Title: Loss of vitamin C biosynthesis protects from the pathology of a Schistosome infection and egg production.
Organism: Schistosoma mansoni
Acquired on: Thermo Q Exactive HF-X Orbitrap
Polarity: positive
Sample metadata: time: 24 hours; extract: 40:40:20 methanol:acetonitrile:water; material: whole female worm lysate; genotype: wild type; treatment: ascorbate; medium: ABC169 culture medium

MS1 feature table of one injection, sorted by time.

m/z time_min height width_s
230.139 5.85 3.2e5 6
186.123 5.85 2.7e5 9
174.038 5.85 2.3e5 7
156.077 5.85 2.2e5 7
202.180 5.85 2.0e5 9
146.117 5.87 1.2e6 10
788.614 5.87 5.2e5 6
149.023 5.87 5.0e5 12
267.119 5.87 4.9e5 10
806.567 5.87 4.4e5 23
146.060 5.87 4.3e5 11
786.598 5.87 4.0e5 23
194.084 5.87 3.7e5 9
119.083 5.87 3.4e5 19
243.052 5.87 3.3e5 10
662.272 5.87 2.5e5 6
132.080 5.87 1.7e5 5
147.112 5.87 1.6e5 7
243.108 5.89 7.3e5 11
124.087 5.89 4.4e5 26
209.055 5.89 2.7e5 8
163.071 5.89 2.4e5 6
212.100 5.91 1.4e6 10
212.152 5.91 5.3e5 14
96.922 5.91 3.0e5 8
82.065 5.91 2.4e5 16
717.059 5.91 2.2e5 6
117.067 5.93 7.2e5 6
322.186 5.93 6.3e5 14
711.067 5.93 5.9e5 10
713.064 5.93 4.8e5 11
715.062 5.93 4.5e5 8
758.567 5.93 2.8e5 14
130.086 5.94 7.4e5 25
362.084 5.94 6.0e5 11
387.752 5.94 4.4e5 6
212.112 5.94 2.1e5 8
112.895 5.96 4.1e5 5
80.948 5.96 2.9e5 14
234.076 5.98 1.2e6 20
72.081 5.98 1.1e6 5
231.133 5.98 8.4e5 9
129.102 5.98 5.2e5 11
190.012 5.98 4.3e5 13
204.134 5.98 4.1e5 14
138.052 5.98 2.5e5 5
117.067 6.00 1.4e6 8
194.047 6.00 2.7e5 22
247.166 6.02 4.8e5 14
114.055 6.02 3.4e5 13
778.515 6.04 3.1e5 10
294.181 6.06 3.1e5 17
125.071 6.06 2.9e5 24
838.629 6.06 2.4e5 8
76.039 6.06 2.2e5 8
309.125 6.08 7.1e5 19
116.089 6.08 5.6e5 5
271.143 6.10 4.8e5 20
159.112 6.10 2.5e5 6
375.097 6.12 4.8e5 15
120.081 6.12 3.1e5 17
373.245 6.13 4.7e5 37
391.071 6.13 2.5e5 9
160.042 6.13 2.4e5 15
324.242 6.15 1.5e6 27
114.091 6.15 7.3e5 47
115.045 6.15 3.3e5 28
446.118 6.15 2.8e5 9
280.091 6.15 2.8e5 10
80.948 6.15 2.8e5 5
138.052 6.17 3.6e5 11
204.086 6.17 3.1e5 11
96.922 6.17 2.8e5 8
116.056 6.19 9.3e5 12
117.109 6.19 3.6e5 28
166.053 6.19 3.2e5 11
77.846 6.19 1.8e5 9
322.053 6.21 1.5e6 10
160.034 6.21 9.2e5 16
306.079 6.21 7.5e5 9
284.098 6.23 1.7e6 11
288.202 6.23 1.7e6 16
115.742 6.23 1.4e6 16
116.400 6.23 1.3e6 9
115.728 6.23 4.5e5 22
98.060 6.25 3.4e5 15
157.097 6.27 1.1e6 27
118.083 6.27 9.0e5 16
368.165 6.27 4.7e5 9
117.050 6.27 4.5e5 25
300.471 6.27 3.1e5 15
315.017 6.27 2.9e5 19
77.868 6.27 2.3e5 36
77.879 6.27 2.2e5 43
152.057 6.29 1.5e6 8
194.117 6.29 6.5e5 16
230.139 6.29 3.2e5 12
80.049 6.30 9.4e5 12
225.418 6.30 9.0e5 18
131.117 6.30 8.4e5 22
